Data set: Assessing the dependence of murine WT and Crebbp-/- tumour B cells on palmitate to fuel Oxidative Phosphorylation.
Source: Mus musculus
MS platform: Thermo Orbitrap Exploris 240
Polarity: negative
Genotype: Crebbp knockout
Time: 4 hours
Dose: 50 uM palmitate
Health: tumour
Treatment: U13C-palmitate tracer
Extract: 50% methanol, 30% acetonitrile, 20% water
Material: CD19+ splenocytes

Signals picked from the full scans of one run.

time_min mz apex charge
7.83 356.150 2.9e6 1
7.83 94.981 2.4e6 -
7.83 131.046 2.4e6 -
7.88 163.062 1.3e6 -
7.89 299.097 1.4e6 1
7.91 131.046 9.3e6 1
7.91 113.036 7.8e5 1
7.92 342.134 1.1e6 1
7.97 346.056 4.0e6 1
7.97 94.981 2.7e6 -
7.99 131.046 3.7e6 -
8.00 166.054 4.5e6 -
8.06 94.981 2.8e6 -
8.08 328.059 8.6e5 1
8.09 306.076 1.7e7 1
8.11 146.046 6.1e6 1
8.12 161.046 1.0e6 1
8.14 148.053 5.6e6 1
8.14 272.883 8.8e5 -
8.15 146.046 1.7e7 -
8.15 150.059 2.1e6 -
8.15 80.965 1.5e6 -
8.15 151.063 7.6e5 -
8.17 170.997 9.5e5 -
8.18 163.062 1.4e6 -
8.20 74.025 1.1e6 -
8.21 146.046 2.4e7 -
8.21 148.053 1.1e7 -
8.21 147.049 5.0e6 -
8.21 149.056 4.2e6 -
8.21 150.059 3.2e6 -
8.21 357.134 1.2e6 1
8.21 151.063 1.1e6 -
8.21 315.081 1.0e6 -
8.21 128.035 8.1e5 -
8.23 317.088 1.0e6 -
8.29 96.970 2.1e6 -
8.32 166.054 3.2e6 -
8.32 94.981 2.6e6 -
8.34 96.970 4.8e6 -
8.35 132.030 4.4e6 -
8.37 244.059 5.4e6 1
8.37 182.059 3.4e6 1
8.37 134.037 2.6e6 -
8.37 94.981 2.4e6 -
8.37 135.040 1.4e6 -
8.37 78.959 1.0e6 -
8.38 96.970 5.2e6 -
8.40 133.034 3.4e6 -
8.41 132.030 1.7e7 -
8.41 135.040 3.1e6 -
8.45 174.041 9.1e5 1
8.46 132.030 1.9e7 -
8.46 134.037 7.5e6 -
8.48 132.030 2.0e7 -
8.48 133.034 4.8e6 1
8.48 163.062 1.3e6 -
8.48 136.044 1.1e6 1
8.48 88.040 8.4e5 -
8.48 289.056 7.9e5 -
8.49 287.050 1.0e6 -
8.54 94.981 2.6e6 -
8.57 166.054 3.2e6 -
8.58 132.030 7.3e6 -
8.63 166.054 3.5e6 -
8.63 94.981 3.5e6 -
8.66 170.997 7.4e5 -
8.69 94.981 3.7e6 -
8.71 80.965 1.4e6 -
8.72 94.981 3.4e6 -
8.72 116.929 1.5e6 -
8.77 172.958 1.8e6 -
8.77 170.997 8.0e5 -
8.80 194.906 3.1e6 -
8.80 323.029 7.9e5 1
8.86 606.074 1.7e6 1
8.86 608.081 1.3e6 1
8.86 170.997 8.0e5 -
8.88 147.030 1.4e6 1
8.88 96.970 7.4e5 -
8.97 194.906 2.8e6 -
9.00 140.012 2.6e6 -
9.02 145.014 1.8e6 -
9.02 101.024 8.9e5 -
9.03 426.022 5.3e6 1
9.03 351.100 9.2e5 1
9.05 94.981 2.4e6 -
9.05 303.013 8.3e5 1
9.07 140.012 8.2e6 1
9.07 281.031 4.0e6 1
9.08 78.959 1.4e6 -
9.13 194.906 1.5e6 -
9.14 237.989 1.7e6 1
9.16 196.895 3.3e6 -
9.17 194.946 2.0e7 1
9.17 531.919 8.4e5 -
9.20 96.970 6.9e7 1
9.20 202.079 1.9e6 1
9.22 78.959 1.2e7 -
9.22 390.900 5.6e6 -
